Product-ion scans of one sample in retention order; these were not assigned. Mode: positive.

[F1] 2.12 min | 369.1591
95.0186 23
95.0528 22
123.0543 22
125.0313 19
125.0668 22
129.0437 16
133.0754 41
137.0675 21
145.0781 32
147.0552 26
151.0511 19
157.0779 18
159.0915 23
171.0924 18
175.0890 23
185.1105 20
235.1161 19
369.1573 100

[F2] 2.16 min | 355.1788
81.0358 5
93.0356 3
95.0521 4
105.0416 3
107.0538 4
119.0555 4
121.0370 3
121.0734 3
123.0508 3
131.0579 3
133.0736 3
145.0767 3
147.0894 3
159.0933 5
175.0873 4
299.1493 4
353.1599 3
355.1789 100

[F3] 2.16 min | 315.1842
93.0366 77
105.0384 78
107.0555 71
119.0563 100
131.0579 76
133.0744 60
135.0538 57
143.0601 85
145.0752 75
147.0916 51
149.0714 85
157.0780 84
159.0939 62
161.0727 93
169.0783 63
177.0698 52
183.0938 62
197.1128 48

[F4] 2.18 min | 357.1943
105.0388 4
109.0341 3
109.0697 4
121.0754 3
129.0394 4
133.0391 3
145.0754 6
149.0676 3
159.0904 3
161.0705 3
175.0513 3
185.0776 3
187.0907 4
197.1109 4
301.1636 3
341.1651 3
355.1808 37
357.1939 100

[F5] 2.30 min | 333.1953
81.0349 53
105.0392 68
107.0554 94
119.0567 95
121.0362 54
131.0592 66
133.0740 78
135.0541 74
143.0598 69
145.0759 96
147.0553 60
149.0715 88
157.0777 78
159.0928 97
161.0719 100
175.0902 89
177.0689 67
183.0957 58

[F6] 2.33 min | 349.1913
91.0207 39
93.0368 37
105.0387 54
107.0547 37
119.0560 48
121.0367 100
121.0721 30
133.0743 31
135.0536 44
143.0593 35
145.0754 33
149.0710 58
157.0774 36
161.0719 85
165.0674 37
175.0907 31
177.0692 39
179.0842 69

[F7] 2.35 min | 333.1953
105.0393 73
107.0545 64
119.0566 85
121.0726 57
131.0582 49
133.0746 65
135.0532 61
145.0762 94
147.0552 52
149.0712 65
157.0775 84
159.0561 49
159.0934 67
161.0725 100
171.0939 55
175.0894 68
177.0696 57
205.1028 47

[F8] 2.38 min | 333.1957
91.0205 55
105.0394 76
107.0547 70
119.0560 100
123.0525 54
131.0579 71
133.0739 84
135.0535 73
143.0596 59
145.0749 79
149.0712 61
157.0764 59
159.0913 83
161.0723 98
171.0935 75
175.0889 65
177.0690 74
205.1026 56

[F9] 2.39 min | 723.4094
189.0671 3
275.1106 3
327.1473 21
328.1494 3
341.1617 7
355.1787 4
356.1837 2
357.1937 5
371.1736 28
372.1764 7
373.1900 100
374.1937 23
375.2032 11
376.2051 2
387.1698 2
389.1856 8
390.1880 3
391.2009 2

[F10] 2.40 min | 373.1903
105.0403 3
133.0736 3
149.0315 8
161.0343 4
163.0497 6
175.0512 3
189.0663 6
243.0838 5
272.1232 3
275.1096 3
315.1476 4
327.1457 100
328.1489 15
329.1554 3
341.1622 66
342.1651 10
371.1748 18
373.1894 40

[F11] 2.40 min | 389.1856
107.0547 3
109.0342 4
131.0583 3
145.0764 3
161.0736 4
163.0499 5
173.0749 3
203.0480 21
233.1360 3
275.1118 100
276.1138 14
301.1283 5
301.1669 5
333.1984 7
357.1592 6
387.1712 5
387.2033 3
389.1859 17

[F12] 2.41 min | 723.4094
161.0332 2
189.0681 2
243.0829 2
272.1240 2
275.1125 2
327.1462 32
328.1499 6
340.1562 3
341.1625 15
342.1655 3
355.1784 4
356.1844 2
371.1742 14
372.1777 3
373.1901 100
374.1935 24
375.2013 7
389.1838 2

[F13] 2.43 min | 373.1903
149.0320 7
161.0343 4
163.0501 4
189.0692 4
231.0832 3
243.0833 5
257.0985 3
272.1252 3
273.1324 3
275.1116 3
315.1450 4
327.1463 100
328.1507 14
341.1623 66
342.1655 11
355.1794 2
371.1740 9
373.1902 26

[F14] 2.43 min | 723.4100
149.0321 2
161.0339 2
243.0835 3
272.1240 2
273.1319 2
327.1460 33
328.1488 7
340.1544 3
341.1621 17
342.1659 4
355.1793 5
356.1849 2
357.1935 3
371.1742 10
372.1788 2
373.1903 100
374.1936 24
375.2011 6

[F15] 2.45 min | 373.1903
149.0322 7
161.0350 4
163.0513 5
189.0679 4
231.0813 3
243.0835 8
273.1302 5
275.1135 5
315.1448 4
327.1461 100
328.1483 16
329.1583 3
340.1552 3
341.1623 75
342.1663 11
355.1787 4
371.1740 38
373.1894 40

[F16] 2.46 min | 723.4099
327.1457 24
328.1490 6
341.1629 13
355.1779 6
356.1818 4
357.1948 14
358.1985 4
359.2081 4
369.1589 5
370.1649 4
371.1745 25
372.1762 6
373.1900 100
374.1941 26
375.2037 14
376.2096 5
387.1695 6
389.1846 8

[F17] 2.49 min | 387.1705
149.0701 8
159.0937 7
188.0224 10
203.0481 100
203.0842 9
204.0519 9
245.0982 8
275.1116 12
287.1130 12
325.1304 27
327.1434 10
341.1604 13
353.1279 12
355.1422 17
369.1577 8
385.1576 12
385.1929 13
387.1701 40

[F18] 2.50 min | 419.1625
159.0186 20
188.0220 28
202.0405 100
203.0491 10
207.1107 10
216.0565 15
229.0639 14
257.0657 40
271.0815 11
275.1115 15
302.0973 12
319.1044 26
357.1568 19
357.1945 18
376.1739 12
385.1586 11
417.1810 15
417.2097 10

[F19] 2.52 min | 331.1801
105.0387 100
107.0549 52
119.0566 98
121.0723 49
131.0579 62
133.0740 83
135.0535 84
143.0599 63
145.0754 62
147.0551 58
149.0712 78
157.0772 58
161.0728 89
165.0681 57
171.0945 60
173.0741 52
175.0888 44
177.0694 99

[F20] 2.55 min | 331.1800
105.0389 93
107.0553 52
119.0570 91
131.0587 84
133.0742 80
135.0540 90
143.0596 60
145.0761 61
147.0553 59
149.0705 76
157.0768 70
159.0922 66
161.0726 100
165.0685 77
171.0942 62
173.0738 60
175.0896 59
177.0694 96

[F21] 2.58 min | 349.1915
105.0390 68
119.0564 84
131.0582 64
133.0739 58
135.0539 69
143.0599 84
145.0757 100
149.0344 59
149.0709 51
157.0768 100
159.0930 48
161.0730 59
169.0785 64
171.0936 76
173.0737 57
183.0961 58
197.1120 56
209.1145 60

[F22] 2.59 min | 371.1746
145.0762 4
159.0934 3
161.0721 2
175.0511 6
187.0542 3
189.0640 3
297.1359 2
311.1490 2
313.1301 3
325.1308 100
326.1340 12
327.1427 7
339.1462 18
341.1653 4
355.1792 5
369.1595 12
369.1916 5
371.1735 41

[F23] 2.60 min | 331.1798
93.0373 72
105.0389 85
107.0545 58
119.0568 100
131.0581 57
133.0740 82
135.0533 92
143.0603 52
145.0770 78
147.0549 73
149.0697 54
157.0768 96
159.0927 54
161.0725 79
165.0683 56
169.0786 57
175.0887 55
177.0688 74

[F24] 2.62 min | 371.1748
105.0408 3
107.0559 4
119.0568 4
135.0533 3
149.0727 3
175.0513 3
201.0664 3
213.0701 4
275.1113 5
313.1266 12
325.1303 100
326.1342 18
339.1458 14
341.1635 4
353.1624 4
355.1781 5
369.1603 15
371.1740 66

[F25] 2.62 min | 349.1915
105.0387 57
107.0546 58
119.0566 78
131.0588 62
133.0740 74
135.0533 63
143.0591 71
145.0756 83
147.0546 56
149.0715 51
157.0765 100
159.0923 50
161.0721 53
169.0784 74
171.0943 77
173.0724 61
183.0954 61
195.0955 57

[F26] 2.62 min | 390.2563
93.0357 64
105.0370 54
131.0579 44
133.0734 47
135.0552 100
157.0765 51
159.0929 56
163.0507 53
165.0672 44
173.0761 45
197.1156 61
303.1084 58
343.1405 64
345.1960 46
371.1715 54
372.1761 44
373.1925 52
388.1801 60

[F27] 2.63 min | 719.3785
325.1314 13
353.1639 8
354.1695 7
355.1789 17
356.1815 5
357.1914 9
359.2117 5
369.1594 39
370.1649 19
371.1752 100
372.1782 18
373.1909 76
374.1945 14
375.2060 17
385.1524 10
385.1887 5
387.1697 12
389.1839 7

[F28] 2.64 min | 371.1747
107.0549 4
173.0353 6
189.0669 4
201.0678 3
257.0979 6
297.1329 3
313.1295 100
314.1310 18
315.1391 3
325.1303 26
326.1341 4
339.1443 7
353.1617 5
354.1725 3
355.1803 4
356.2508 4
369.1603 6
371.1743 77

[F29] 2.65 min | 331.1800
105.0385 84
107.0551 56
119.0575 60
123.0514 45
131.0583 75
133.0732 65
135.0536 66
143.0594 70
145.0748 63
147.0553 62
149.0709 93
157.0766 52
159.0927 46
161.0727 63
165.0675 100
169.0772 47
175.0889 51
177.0691 60

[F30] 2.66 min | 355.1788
91.0199 5
95.0538 5
105.0388 11
107.0538 5
109.0345 7
119.0560 9
121.0358 6
121.0744 6
131.0576 5
133.0748 11
151.0852 6
157.0756 7
159.0943 8
161.0744 8
161.1116 4
171.0938 5
175.0901 5
355.1786 100

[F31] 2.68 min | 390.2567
79.0195 53
107.0552 74
121.0714 70
131.0581 82
133.0744 75
143.0588 76
145.0753 79
147.0558 65
149.0726 59
157.0773 78
161.0723 81
169.0772 63
177.0695 100
189.0711 65
213.1076 52
357.1926 50
373.1897 52
390.2574 69

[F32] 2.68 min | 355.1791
91.0215 7
105.0390 11
109.0359 7
109.0717 10
119.0569 17
121.0727 8
125.0691 8
133.0743 9
145.0746 8
157.0793 7
161.0731 11
163.0891 12
173.0735 9
197.1114 7
199.0907 7
297.1740 8
353.1649 11
355.1788 100

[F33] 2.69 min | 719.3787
187.0524 1
325.1304 16
326.1341 3
339.1465 2
353.1647 2
354.1707 2
355.1779 3
357.1936 2
369.1587 11
370.1642 5
371.1743 60
372.1775 14
373.1901 100
374.1935 17
375.2034 6
385.1917 2
387.1671 2
389.1855 3

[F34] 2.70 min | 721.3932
325.1303 5
326.1325 1
355.1783 1
357.1949 2
369.1601 2
371.1745 28
372.1778 6
373.1903 100
374.1935 20
375.2023 6
387.1699 1
389.1844 1
391.2014 1

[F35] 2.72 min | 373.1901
105.0389 1
149.0712 1
161.0714 1
175.0502 2
189.0675 2
288.1200 1
313.1292 5
314.1326 1
325.1310 6
326.1370 1
329.1666 1
339.1448 1
341.1624 1
345.1933 1
355.1805 1
357.1943 1
371.1740 12
373.1899 100

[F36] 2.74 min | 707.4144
339.1829 2
341.1982 1
343.1772 1
355.1786 12
356.1829 4
357.1949 55
358.1984 12
359.1745 3
359.2083 6
360.2089 2
361.2262 2
369.1600 1
371.1753 10
372.1770 3
373.1905 100
374.1932 22
375.2044 10
389.1865 2

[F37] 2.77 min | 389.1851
105.0383 9
107.0559 11
119.0555 6
145.0751 6
149.0724 6
157.0757 10
159.0944 7
163.0519 6
339.1489 9
341.1242 10
341.1611 100
342.1650 27
342.2319 7
343.1746 7
355.1443 7
373.1867 11
387.1696 25
389.1850 67

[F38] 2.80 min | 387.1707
105.0385 5
107.0554 6
119.0578 6
134.0077 4
157.0783 4
159.0925 4
163.0477 4
217.1027 5
315.1459 4
339.1466 20
341.1618 100
342.1674 15
355.1454 6
357.1571 11
367.1808 5
371.1808 6
385.1912 24
387.1723 23

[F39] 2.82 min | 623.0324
289.9305 5
290.9149 4
331.9423 8
351.9489 5
393.9637 14
413.9719 10
415.9664 12
455.9828 16
457.9773 6
475.9905 14
477.9853 26
540.0041 81
541.0071 10
558.0165 27
623.0319 100

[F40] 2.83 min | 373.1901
107.0557 1
119.0565 1
133.0738 1
157.0785 1
161.0736 1
171.0935 1
188.0238 1
201.0704 4
241.1061 1
275.1096 2
301.1677 1
313.1286 10
314.1318 1
339.1462 3
355.1775 1
357.1945 1
371.1739 9
373.1905 100

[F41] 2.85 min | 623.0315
289.9293 5
290.9142 5
331.9436 8
351.9496 6
373.9555 4
393.9626 15
413.9696 9
415.9644 10
455.9811 14
457.9793 5
475.9914 16
477.9854 27
540.0043 79
541.0115 8
558.0150 22
623.0311 100

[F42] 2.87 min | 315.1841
93.0370 71
105.0391 95
107.0548 56
119.0568 85
121.0725 64
131.0587 60
133.0741 94
135.0544 62
143.0597 60
145.0750 100
149.0713 62
157.0769 64
159.0930 61
161.0722 99
169.0790 78
171.0945 56
175.0897 60
183.0950 57

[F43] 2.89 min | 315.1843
93.0370 67
105.0396 100
107.0544 73
119.0564 96
121.0717 65
131.0587 56
133.0739 94
135.0539 61
143.0590 55
145.0753 86
147.0548 50
149.0702 48
157.0770 58
159.0933 84
161.0719 97
169.0784 52
171.0940 81
201.1080 52

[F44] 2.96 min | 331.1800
105.0388 76
107.0547 65
119.0567 85
121.0726 52
131.0579 63
133.0736 74
135.0535 76
143.0596 58
145.0751 66
147.0546 49
149.0709 72
157.0771 65
159.0925 56
161.0721 100
169.0784 44
173.0731 47
177.0690 51
183.0954 45

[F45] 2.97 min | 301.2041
91.0212 29
93.0369 55
95.0166 100
105.0391 62
107.0551 47
109.0344 43
119.0567 57
121.0726 82
131.0583 34
133.0741 44
143.0596 29
145.0754 47
147.0917 39
149.0708 57
157.0772 36
159.0927 25
161.0721 45
175.0893 33

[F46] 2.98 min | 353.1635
93.0367 12
105.0396 14
107.0556 13
119.0568 14
121.0368 7
121.0730 10
123.0515 8
131.0573 9
133.0740 15
135.0550 13
137.0308 9
145.0750 16
147.0907 9
151.0873 8
157.0781 8
159.0934 12
171.0943 9
353.1631 100

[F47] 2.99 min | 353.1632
81.0356 14
91.0214 12
119.0569 17
121.0359 12
121.0732 17
131.0589 16
133.0756 16
135.0532 13
143.0598 13
145.0752 25
147.0931 18
157.0784 13
159.0560 13
159.0934 19
161.0723 16
173.0737 13
173.1106 14
353.1629 100

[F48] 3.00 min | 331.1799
93.0379 51
105.0389 100
107.0547 51
119.0569 77
121.0735 57
131.0582 94
133.0745 67
135.0539 62
143.0593 66
145.0761 74
147.0560 57
149.0715 59
157.0770 78
159.0929 49
165.0679 41
169.0778 49
171.0936 44
177.0687 79

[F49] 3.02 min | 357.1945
93.0370 6
107.0549 7
119.0632 4
129.0428 4
131.0592 4
135.0572 5
143.0582 7
145.0753 6
157.0764 6
159.0911 7
161.0733 6
169.0781 8
197.1120 6
211.1301 6
213.1066 5
339.1847 7
355.1800 47
357.1952 100

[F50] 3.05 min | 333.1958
105.0390 97
107.0553 76
119.0567 98
121.0729 60
131.0584 89
133.0738 92
135.0536 72
143.0594 69
145.0756 90
149.0711 65
157.0764 100
159.0933 93
161.0723 93
171.0934 63
175.0897 77
177.0695 70
185.1115 58
187.0901 58

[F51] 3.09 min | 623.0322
289.9300 6
331.9434 9
351.9528 7
353.9469 4
393.9635 14
413.9706 12
415.9689 12
455.9823 16
457.9785 4
475.9913 18
477.9847 32
478.9820 5
540.0031 80
541.0060 8
558.0146 29
623.0323 100

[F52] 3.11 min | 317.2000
93.0375 56
105.0393 97
107.0551 88
119.0565 99
121.0721 87
131.0583 62
133.0743 93
143.0603 62
145.0754 100
147.0910 74
149.0706 60
157.0766 74
159.0931 85
161.0726 73
169.0784 58
171.0940 56
175.0896 67
185.1121 59

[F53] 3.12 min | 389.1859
107.0538 11
119.0573 11
133.0751 12
135.0530 11
145.0773 11
163.0506 12
215.0505 37
287.1136 71
288.1148 15
341.1634 33
357.1606 19
359.1730 11
371.1774 19
373.1898 26
386.2968 13
387.1703 50
387.2029 27
389.1872 100

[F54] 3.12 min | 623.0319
287.9365 5
289.9310 5
331.9431 8
351.9510 7
353.9451 5
357.1945 4
373.9554 4
393.9637 17
413.9702 12
415.9661 11
455.9827 17
457.9791 5
475.9908 15
477.9844 36
540.0045 83
541.0065 10
558.0141 25
623.0311 100

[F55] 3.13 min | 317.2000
105.0390 54
109.0344 77
119.0571 63
133.0743 59
145.0759 68
149.0708 52
157.0771 61
161.0723 76
169.0784 52
183.0949 57
197.1119 66
211.1294 50
223.1313 54
224.1377 53
239.1629 87
253.1806 51
263.1649 100
281.1761 77

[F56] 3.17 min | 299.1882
105.0390 59
119.0563 65
133.0737 62
143.0593 63
145.0757 96
157.0772 82
159.0937 94
161.0722 100
169.0787 61
173.0741 74
175.0898 59
183.0963 71
197.1125 62
209.1133 74
215.1242 67
223.1303 70
239.1622 63
263.1634 63

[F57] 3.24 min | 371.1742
93.0365 5
105.0399 7
117.0421 5
121.0731 6
131.0579 8
159.0926 7
161.0726 6
175.0508 5
177.0720 4
187.0516 4
233.1338 10
287.1137 9
315.1464 5
327.1801 5
341.1613 8
355.1799 20
369.1591 83
371.1735 100

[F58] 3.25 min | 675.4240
339.1836 2
341.1992 30
342.2026 7
343.1793 2
343.2143 7
344.2152 2
355.1797 6
356.1817 1
357.1947 100
358.1978 21
359.2056 4

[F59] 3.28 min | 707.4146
355.1795 3
356.1848 1
357.1947 100
358.1984 23
359.2027 4
369.1588 1
370.1640 1
371.1750 13
372.1772 3
373.1903 53
374.1933 11
375.2036 5
375.2369 2
376.2049 1

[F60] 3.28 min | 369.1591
105.0394 24
109.0730 22
119.0570 28
121.0355 22
121.0713 23
131.0578 20
133.0728 22
135.0535 19
143.0602 18
145.0741 22
155.0613 24
157.0778 18
159.0922 24
163.0889 33
169.0789 24
339.1525 19
353.1640 21
369.1609 100

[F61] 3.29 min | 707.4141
341.1982 1
343.2155 1
355.1788 5
356.1844 2
357.1949 100
358.1975 24
359.2066 4
369.1586 3
370.1624 3
371.1734 11
372.1776 2
373.1900 67
374.1936 15
375.2036 7
375.2426 4
376.2072 1
376.2482 1
389.1882 1

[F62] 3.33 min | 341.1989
105.0386 2
107.0556 2
109.0719 2
119.0565 3
121.0747 1
131.0592 1
133.0754 1
145.0779 2
147.0915 2
159.0947 2
161.0702 2
175.1256 2
188.0762 1
211.1287 1
285.1321 2
325.2064 1
339.1798 3
341.1986 100

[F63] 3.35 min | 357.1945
93.0373 3
105.0388 2
107.0546 1
121.0711 1
133.0739 2
145.0771 2
157.0762 2
159.0926 2
161.0717 2
169.0772 1
177.0709 1
183.0930 2
185.1113 1
297.1351 4
327.1785 1
339.1852 3
355.1797 37
357.1949 100

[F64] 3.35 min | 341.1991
91.0212 3
93.0376 2
95.0177 2
109.0331 2
119.0563 5
121.0717 4
131.0588 3
143.0616 2
145.0740 3
147.0562 2
147.0906 3
149.0687 4
157.0758 2
159.0926 3
161.0722 3
197.1141 2
339.1843 4
341.1990 100

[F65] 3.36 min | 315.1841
93.0372 50
105.0390 100
107.0546 57
109.0346 48
119.0571 72
131.0586 64
133.0739 79
135.0538 62
143.0600 58
145.0760 88
157.0774 81
159.0930 61
161.0726 89
163.0521 95
169.0779 54
171.0945 71
177.0695 50
183.0963 57

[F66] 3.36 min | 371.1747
105.0390 2
119.0569 1
121.0739 2
131.0587 2
145.0764 1
147.0929 2
173.1121 2
177.0683 1
187.0528 3
189.0289 2
203.0532 2
287.1111 1
327.1811 1
341.1651 4
355.1790 6
356.1825 1
369.1590 22
371.1742 100

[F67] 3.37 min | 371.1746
93.0383 2
105.0408 3
107.0552 3
119.0575 3
131.0592 4
133.0750 3
135.0535 2
145.0742 2
157.0770 2
169.0781 2
177.0671 2
247.0789 2
287.1136 2
327.1823 2
341.1612 5
355.1755 5
369.1586 39
371.1747 100

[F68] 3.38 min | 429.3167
164.0833 7
176.0857 3
202.1029 3
242.1397 3
284.1874 4
328.2163 4
352.2554 12
353.2604 3
367.2648 19
368.2658 6
369.2809 3
370.2655 44
371.2690 12
394.2768 5
412.2896 13
413.2965 3
427.2993 7
429.3163 100

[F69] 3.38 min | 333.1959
93.0375 52
105.0392 60
107.0545 53
119.0567 83
121.0732 50
131.0580 59
133.0745 100
135.0537 49
145.0754 53
147.0915 43
149.0707 58
157.0773 71
159.0935 45
161.0730 71
171.0937 44
173.0737 42
175.0897 47
183.0946 44

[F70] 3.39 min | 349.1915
95.0536 58
105.0385 59
107.0549 74
119.0563 100
121.0726 58
131.0581 99
133.0736 81
135.0543 67
143.0592 71
145.0762 68
147.0554 78
149.0713 83
157.0767 72
159.0931 63
161.0731 100
163.0519 58
165.0688 79
183.0959 55

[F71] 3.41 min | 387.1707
93.0376 2
161.0731 3
215.0492 4
287.1111 8
288.1166 3
299.1133 54
300.1158 9
313.1281 7
327.1465 5
328.1509 2
341.1641 2
353.1650 15
354.1670 4
355.1506 2
357.1582 5
369.1585 4
371.1761 3
385.1909 100

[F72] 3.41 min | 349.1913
105.0392 100
107.0548 58
109.0343 65
119.0568 85
121.0361 53
121.0732 64
131.0579 62
133.0746 96
135.0537 74
143.0600 58
145.0750 91
147.0547 56
157.0767 80
159.0925 53
161.0725 82
165.0672 82
173.1095 57
189.0692 65

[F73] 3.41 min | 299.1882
95.0171 48
105.0391 85
107.0546 60
119.0565 54
121.0726 54
131.0581 45
145.0752 82
149.0724 38
157.0774 100
159.0561 42
159.0933 36
161.0721 44
169.0783 41
171.0947 49
173.0748 41
175.0911 41
183.0955 42
185.1110 43

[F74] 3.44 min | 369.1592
105.0393 6
107.0570 5
121.0731 6
123.0527 4
131.0565 5
133.0742 5
135.0546 3
139.0496 4
145.0764 4
147.0914 4
157.0763 3
159.0923 5
161.0711 5
167.0478 3
173.0739 5
177.0685 4
183.0128 3
369.1588 100

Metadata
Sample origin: Sarcophyton trocheliophorum
MS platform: maXis
Sample: extract: dichloromethane-methanol (1:1); latitude and longitude as deposited: 7.54 N, 134.47 E; method: C18 reverse phase, ESI positive, maXis; setting: West Channel; material: soft coral crude extract
Title: Sarcophyton coral samples from Palau
Keywords: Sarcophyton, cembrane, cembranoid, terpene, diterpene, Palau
